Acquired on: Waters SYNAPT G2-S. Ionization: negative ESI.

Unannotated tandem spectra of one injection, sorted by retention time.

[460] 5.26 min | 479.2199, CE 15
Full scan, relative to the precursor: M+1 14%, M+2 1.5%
479.2200	100
414.1593	24
413.1543	81
373.1972	21
325.7928	22
314.9611	17
303.1926	18
302.0739	20
301.1762	19
301.0742	22
206.8965	24
201.0171	63
176.7836	18
138.0285	18

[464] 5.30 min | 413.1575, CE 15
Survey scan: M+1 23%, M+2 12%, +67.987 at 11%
413.1578	100
401.6902	2
396.1429	1
384.1128	1
370.1720	1
345.1506	2
313.1801	2
311.6926	1
311.0943	4
283.0895	1
257.1909	1
237.1433	2
167.9056	2
108.0525	1

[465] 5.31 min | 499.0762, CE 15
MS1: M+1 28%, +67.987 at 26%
499.0749	26
325.0600	18
324.0492	23
323.0516	100
322.1649	19
308.0244	19
301.0740	24
301.0671	50
289.0543	15
286.0462	21
283.0568	25
200.0466	14
186.9271	13
151.0030	36

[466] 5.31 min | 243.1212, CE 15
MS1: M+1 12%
241.1320	40
226.8736	27
224.0460	43
208.8612	31
207.8487	22
200.1363	46
199.1321	79
197.1138	30
176.9001	36
165.0565	100
164.8924	42
164.1162	40
163.0755	76
156.1003	33

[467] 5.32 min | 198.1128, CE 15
137.0972	100

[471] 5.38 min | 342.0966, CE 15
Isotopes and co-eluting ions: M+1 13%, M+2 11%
342.0960	16
264.1580	2
263.1501	3
263.1443	12
262.1418	100
191.0745	2
162.0920	2
135.0457	13
115.0399	4

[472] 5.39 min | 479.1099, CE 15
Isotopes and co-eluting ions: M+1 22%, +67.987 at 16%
421.2158	28
415.1601	35
413.1558	100
390.7186	32
389.0685	38
325.8246	27
319.8313	37
305.0385	62
283.0536	38
262.1415	25
201.0217	32
175.0387	24
149.0604	26
85.0309	52

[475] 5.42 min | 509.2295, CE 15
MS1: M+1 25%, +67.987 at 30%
509.2310	4
432.4890	2
381.6794	2
373.1129	2
334.2075	28
333.2029	100
179.0805	2
113.0233	4
85.0297	7

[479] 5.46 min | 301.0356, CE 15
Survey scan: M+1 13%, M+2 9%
261.0479	6
247.0630	7
222.0808	9
221.0785	57
221.0265	9
196.9033	11
178.0962	25
177.0902	100
161.0612	9
158.0608	9
135.9602	9
126.9166	9
125.0617	7
105.0343	9

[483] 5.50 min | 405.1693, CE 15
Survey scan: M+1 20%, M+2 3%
405.1709	100
387.1575	25
375.4527	21
335.1278	21
327.0727	22
295.1440	40
291.1564	25
258.0829	40
243.8758	36
205.0841	23
202.0057	23
155.0016	32
152.1756	34
120.0801	21

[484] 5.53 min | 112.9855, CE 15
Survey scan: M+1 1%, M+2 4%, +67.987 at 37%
99.9223	100

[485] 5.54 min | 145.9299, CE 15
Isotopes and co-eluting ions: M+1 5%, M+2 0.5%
60.7171	100
